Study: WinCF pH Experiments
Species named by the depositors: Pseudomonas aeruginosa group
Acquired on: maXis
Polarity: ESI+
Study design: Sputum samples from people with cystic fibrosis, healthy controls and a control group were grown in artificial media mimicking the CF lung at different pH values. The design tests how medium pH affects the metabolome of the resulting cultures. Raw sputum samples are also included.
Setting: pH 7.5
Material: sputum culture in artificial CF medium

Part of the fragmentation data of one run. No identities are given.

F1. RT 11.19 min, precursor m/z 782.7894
124.121 581 / 144.157 157 / 184.126 1000 / 185.125 154 / 467.669 186 / 495.676 181 / 510.723 235 / 511.387 159 / 511.704 257 / 526.477 233 / 539.748 167 / 575.661 172 / 597.663 233 / 599.669 250 / 648.837 164 / 661.810 177 / 721.683 299 / 723.708 169 / 725.779 152 / 780.767 292 / 781.056 323 / 782.797 260

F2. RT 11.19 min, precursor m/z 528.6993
115.111 133 / 123.152 116 / 163.161 109 / 201.129 143 / 222.203 135 / 223.155 114 / 225.251 118 / 227.170 116 / 259.121 101 / 309.255 107 / 438.279 114 / 483.539 112 / 485.521 160 / 503.893 124 / 507.711 179 / 509.652 124 / 524.563 107 / 524.725 99 / 525.733 977 / 526.682 541 / 526.734 665 / 528.700 1000

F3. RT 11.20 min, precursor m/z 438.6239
97.103 740 / 124.124 831 / 149.025 935 / 151.020 1000 / 161.180 624 / 163.184 727 / 186.236 727 / 191.194 559 / 196.977 831 / 238.198 987 / 257.289 818 / 271.240 688 / 282.233 974 / 287.306 727 / 300.254 636 / 325.800 559 / 360.975 844 / 390.394 701 / 392.432 792 / 424.080 571 / 436.265 597 / 436.672 675

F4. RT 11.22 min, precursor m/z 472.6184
105.099 161 / 132.134 134 / 163.159 127 / 193.175 129 / 229.066 117 / 230.205 163 / 249.133 137 / 252.294 137 / 271.155 139 / 315.341 171 / 326.905 112 / 329.260 144 / 369.359 129 / 385.417 122 / 398.388 115 / 407.961 120 / 429.453 159 / 467.280 115 / 469.682 312 / 470.508 1000 / 470.565 310 / 470.651 219

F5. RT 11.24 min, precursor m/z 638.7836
44.976 625 / 105.095 536 / 123.073 536 / 164.194 598 / 181.211 509 / 188.154 607 / 191.229 554 / 202.234 723 / 247.309 581 / 251.956 527 / 275.005 634 / 325.261 518 / 339.376 544 / 483.784 643 / 495.581 911 / 510.707 688 / 582.800 536 / 588.769 607 / 602.750 536 / 620.767 732 / 635.906 1000 / 636.913 794

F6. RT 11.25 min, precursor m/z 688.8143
109.105 108 / 124.121 125 / 150.153 131 / 195.192 127 / 318.293 110 / 347.275 108 / 351.425 104 / 368.456 156 / 466.659 173 / 497.302 118 / 510.699 112 / 538.760 104 / 547.634 165 / 578.537 133 / 619.700 194 / 620.702 144 / 671.172 108 / 685.626 188 / 686.636 499 / 686.790 478 / 686.946 121 / 688.813 1000

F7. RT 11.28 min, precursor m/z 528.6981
111.045 118 / 120.130 130 / 137.179 107 / 165.136 115 / 179.090 105 / 190.831 139 / 217.207 137 / 250.230 111 / 261.224 111 / 285.684 115 / 333.288 137 / 348.406 107 / 369.447 105 / 390.406 120 / 444.727 105 / 507.714 164 / 525.513 130 / 525.673 103 / 525.734 849 / 526.683 426 / 526.731 372 / 528.699 1000

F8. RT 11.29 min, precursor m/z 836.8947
122.127 112 / 124.135 145 / 147.107 158 / 176.136 118 / 184.125 224 / 190.186 136 / 255.297 147 / 282.350 112 / 357.174 140 / 375.190 134 / 466.665 169 / 483.666 114 / 484.494 136 / 510.716 125 / 511.705 180 / 537.697 138 / 538.518 125 / 538.746 123 / 544.230 129 / 550.752 202 / 832.954 136 / 836.896 1000

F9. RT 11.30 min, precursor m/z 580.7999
121.131 302 / 125.165 293 / 155.985 283 / 294.355 278 / 318.389 268 / 433.454 307 / 466.658 307 / 492.686 532 / 493.690 458 / 495.709 293 / 518.703 546 / 520.730 1000 / 520.815 278 / 526.706 312 / 538.754 610 / 561.442 273 / 577.707 322 / 577.760 419 / 578.714 356 / 578.764 483 / 578.827 405 / 580.804 366

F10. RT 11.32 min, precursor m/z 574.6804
99.110 77 / 112.125 73 / 121.095 71 / 123.153 72 / 132.132 91 / 155.164 79 / 174.199 80 / 209.178 100 / 221.216 71 / 234.223 71 / 247.268 81 / 282.334 72 / 296.224 77 / 305.270 75 / 344.381 76 / 443.508 71 / 516.688 100 / 531.707 72 / 558.751 83 / 569.242 69 / 572.736 81 / 574.677 1000

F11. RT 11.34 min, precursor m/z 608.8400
106.066 257 / 112.154 367 / 121.058 284 / 191.180 266 / 275.240 312 / 279.286 404 / 282.354 477 / 322.368 261 / 334.310 261 / 337.184 280 / 400.878 289 / 492.690 752 / 520.728 890 / 521.739 326 / 539.751 289 / 555.757 280 / 564.806 261 / 590.796 417 / 605.758 275 / 606.746 1000 / 606.863 945 / 608.840 729

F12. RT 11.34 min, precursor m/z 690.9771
130.133 132 / 193.184 163 / 235.198 132 / 250.253 166 / 306.362 163 / 315.279 148 / 324.377 168 / 359.127 122 / 432.205 163 / 452.659 132 / 466.719 171 / 467.671 184 / 509.733 135 / 510.712 122 / 529.651 158 / 531.556 127 / 547.627 231 / 590.749 153 / 619.708 368 / 670.840 135 / 688.816 1000 / 690.978 782
